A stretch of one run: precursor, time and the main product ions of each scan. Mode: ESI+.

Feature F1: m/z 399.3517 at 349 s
>20%: 296.294,319.285
5-20%: 151.097,297.298,320.290

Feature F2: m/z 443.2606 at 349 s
>20%: 363.310
5-20%: 89.057,133.085,195.123,257.179,364.310,381.157
<5%: 98.984,279.215,399.171

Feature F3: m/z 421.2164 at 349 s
>20%: 341.268,342.271
5-20%: 141.130,180.090,199.039,317.170,341.210,381.161,397.131,421.216

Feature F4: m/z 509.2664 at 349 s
>20%: 385.292,429.317
5-20%: 386.295,387.298,430.323,431.327,465.253

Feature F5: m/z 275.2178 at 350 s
>20%: 183.176,257.211
5-20%: 95.089,109.101,109.128,113.130,183.230,184.177,201.183,258.213

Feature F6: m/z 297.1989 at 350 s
>20%: 91.053,179.160,211.148,225.147,241.138,257.250,261.219,271.171,279.221,295.173

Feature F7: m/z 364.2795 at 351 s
>20%: 195.122,273.225,319.225
5-20%: 139.075,159.115,171.119,183.208,215.177,320.248,327.271

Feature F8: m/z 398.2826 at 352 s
>20%: 319.282,398.288
5-20%: 151.096,296.292,320.289,357.137
<5%: 189.132,249.162,341.210,379.319

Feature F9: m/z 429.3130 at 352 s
>20%: 308.299,427.349,429.319
5-20%: 145.100,217.153,249.167,309.299,310.286,369.653,381.099

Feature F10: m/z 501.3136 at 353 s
>20%: 409.310,455.313,501.320
5-20%: 187.149,410.314,413.304,414.307,424.361,437.302,483.313

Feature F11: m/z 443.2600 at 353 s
>20%: 195.122,363.310,364.313
5-20%: 236.139,260.207,381.163,403.208,421.156,429.243,441.370

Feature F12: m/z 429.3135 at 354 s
>20%: 308.291,427.352,429.315
5-20%: 147.078,281.229,309.303,310.300,325.177,409.356,427.288

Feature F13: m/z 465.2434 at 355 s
>20%: 385.293
5-20%: 270.246,271.246,341.269,343.194,361.199,363.215,386.302,423.153,463.286

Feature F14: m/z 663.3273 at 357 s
>20%: 341.210,342.215,663.336
5-20%: 343.215,543.387,544.400,562.407,660.493,661.321,661.498

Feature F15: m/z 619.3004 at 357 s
>20%: 133.086,240.231,302.273,499.363,500.365,539.415,599.432,616.457,616.509,617.466

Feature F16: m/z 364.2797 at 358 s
>20%: 303.268,319.225,364.279
5-20%: 98.983,171.034,240.226,255.212,273.213,275.259,321.176

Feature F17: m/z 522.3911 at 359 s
>20%: 240.232,241.236,522.398
5-20%: 212.237,478.374

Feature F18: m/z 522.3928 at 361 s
>20%: 240.231,522.398
5-20%: 241.234,478.372

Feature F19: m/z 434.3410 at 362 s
>20%: 240.232,434.347
5-20%: 212.236,241.234,355.282,390.323
<5%: 406.353

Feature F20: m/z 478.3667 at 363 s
>20%: 240.233,241.233,399.307,400.305,434.348
5-20%: 212.240,355.280,397.290,398.293,435.265

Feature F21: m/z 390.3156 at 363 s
>20%: 240.234,311.255
5-20%: 212.234,241.236,243.122,245.079,311.205,312.262,362.323,387.722

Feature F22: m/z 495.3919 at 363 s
>20%: 254.249,255.251
5-20%: 240.235,355.281,478.375,479.374,492.387,493.398
<5%: 451.212

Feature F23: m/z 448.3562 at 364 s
>20%: 254.248
5-20%: 255.252,448.362

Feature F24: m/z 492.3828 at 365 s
>20%: 254.247,492.389
5-20%: 255.252,451.200
<5%: 448.361

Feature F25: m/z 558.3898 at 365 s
>20%: 558.396
5-20%: 305.157
<5%: 133.085,134.090,177.110,255.252,284.199,467.176,501.243,556.438

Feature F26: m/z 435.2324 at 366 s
>20%: 355.281
5-20%: 240.232,356.284,435.237

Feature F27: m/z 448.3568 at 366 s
>20%: 254.246,255.254,448.358
<5%: 103.079,271.814,305.166,404.339

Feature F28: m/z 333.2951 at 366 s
>20%: 151.097,191.095,289.223
5-20%: 85.098,89.064,91.060,113.133,114.140,173.130,203.109

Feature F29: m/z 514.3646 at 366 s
>20%: 457.217,471.347,514.367
5-20%: 209.146,221.146,247.170,277.208,321.236,432.240,435.243

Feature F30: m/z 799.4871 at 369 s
>20%: 501.246,502.247
5-20%: 457.223,503.247,796.412,796.545,797.408
<5%: 542.275,797.535

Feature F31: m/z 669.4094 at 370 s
>20%: 669.417
5-20%: 575.409
<5%: 96.051,110.036,155.101,177.111,221.140,539.265,576.412,666.985

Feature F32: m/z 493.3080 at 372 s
>20%: 493.312
5-20%: 273.244
<5%: 158.088,229.215,240.232,345.225,413.335,415.273,451.207,490.331

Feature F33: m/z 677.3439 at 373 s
>20%: 677.350
5-20%: 557.402
<5%: 99.121,133.085,147.099,558.404,595.380,597.456,598.468,675.347

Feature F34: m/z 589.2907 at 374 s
>20%: 589.298
5-20%: 469.347,509.406,510.411
<5%: 89.060,133.087,327.197,466.399,509.345,587.421

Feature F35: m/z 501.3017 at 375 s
>20%: 421.352,422.356
5-20%: 133.086,239.149
<5%: 89.057,177.111

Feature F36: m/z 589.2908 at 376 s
>20%: 509.405,589.298
5-20%: 177.111,510.431
<5%: 133.087,327.203,469.349,470.340,509.348,511.403

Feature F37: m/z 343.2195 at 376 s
>20%: 343.224
5-20%: 170.155,177.178,183.173,211.104,246.138,295.208,325.214,326.217,341.259

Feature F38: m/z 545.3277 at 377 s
>20%: 465.381,466.378
5-20%: 133.086,265.165,283.177,465.315
<5%: 177.110,221.140,271.262,425.326

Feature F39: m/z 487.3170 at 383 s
>20%: 485.290,485.794,487.323
5-20%: 85.102,221.140
<5%: 133.087,177.116,199.124,359.212,419.223

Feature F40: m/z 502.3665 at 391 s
>20%: 485.347,486.351,502.374
5-20%: 89.058,121.066,133.087,165.092,247.204,291.232,359.208

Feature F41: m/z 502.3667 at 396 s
>20%: 247.203,485.348,486.348,502.369
5-20%: 134.092,177.115,291.232,359.202,499.343,500.356

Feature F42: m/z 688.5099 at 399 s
>20%: 688.516
5-20%: 99.108,131.090,228.124,589.427,590.417,630.461,675.477,686.353,686.427

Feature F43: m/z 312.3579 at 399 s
>20%: 310.347
5-20%: 105.075,233.066,233.129,289.182,290.190
<5%: 101.060,141.015,233.090,291.156

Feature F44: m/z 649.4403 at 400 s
>20%: 133.089,223.141,259.227,261.218,305.247,324.293,631.446,647.338,647.433
5-20%: 199.092

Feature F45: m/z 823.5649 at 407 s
>20%: 823.574
<5%: 159.092,204.060,349.181,351.253,355.232,540.624,794.562,819.619,820.621

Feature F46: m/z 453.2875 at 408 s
>20%: 351.200,352.216,352.703,453.293
5-20%: 89.060,95.087,133.084,351.701,360.198,451.785

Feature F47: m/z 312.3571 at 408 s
>20%: 215.122,219.196,268.282,310.346
5-20%: 164.894,212.063,269.102

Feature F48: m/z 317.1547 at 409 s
>20%: 97.027,109.029,127.038,167.071,197.080,211.094
5-20%: 85.062,129.042,139.076,215.087

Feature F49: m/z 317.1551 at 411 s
>20%: 85.064,97.029,109.029,167.073
5-20%: 127.038,158.089,197.083,221.159,284.187,299.149

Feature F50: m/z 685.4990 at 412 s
>20%: 133.085,177.110,503.309,504.310
5-20%: 221.135,228.118,459.282,682.412
<5%: 397.240,683.419

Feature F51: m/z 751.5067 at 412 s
>20%: 115.076,256.157,317.160,318.163,335.684,691.371,691.496,692.363,749.495,749.997

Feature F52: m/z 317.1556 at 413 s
>20%: 97.039,99.113,103.089,109.028,112.094,127.038,189.048,211.094,235.222,317.157

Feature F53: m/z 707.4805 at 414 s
>20%: 707.490
5-20%: 133.089,145.114,146.121,177.115,199.138,243.122,704.475,705.396,705.469

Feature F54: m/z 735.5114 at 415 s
>20%: 87.048,147.101,193.052,636.388,716.218,731.477,733.455,733.520,733.567,733.600

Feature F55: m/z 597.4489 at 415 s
>20%: 89.060,133.087,177.112,296.294,415.259,416.252,515.397,578.473,594.393,595.383

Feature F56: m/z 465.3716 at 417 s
>20%: 133.086,283.175,284.185
5-20%: 89.061,177.113,417.242
<5%: 239.148,465.373

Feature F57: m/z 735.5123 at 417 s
>20%: 735.523
<5%: 87.071,133.089,237.116,370.188,675.174,685.447,713.024,732.003,733.463

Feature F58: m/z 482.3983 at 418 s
>20%: 133.087,283.175,284.179
5-20%: 177.111,239.146,249.166,465.377,466.387
<5%: 229.222,283.219

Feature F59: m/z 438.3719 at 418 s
>20%: 239.149,421.351
5-20%: 133.085,240.148
<5%: 89.060,151.096,239.105,405.362,422.352

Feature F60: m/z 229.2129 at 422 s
>20%: 229.216
5-20%: 89.060,117.093,129.954,184.169,212.164

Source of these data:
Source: Homo sapiens
Instrument: maXis
Preparation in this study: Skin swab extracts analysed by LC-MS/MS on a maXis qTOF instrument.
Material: skin swab extract
Project: skin swabs
Keywords: skin swabs, lesions
Repository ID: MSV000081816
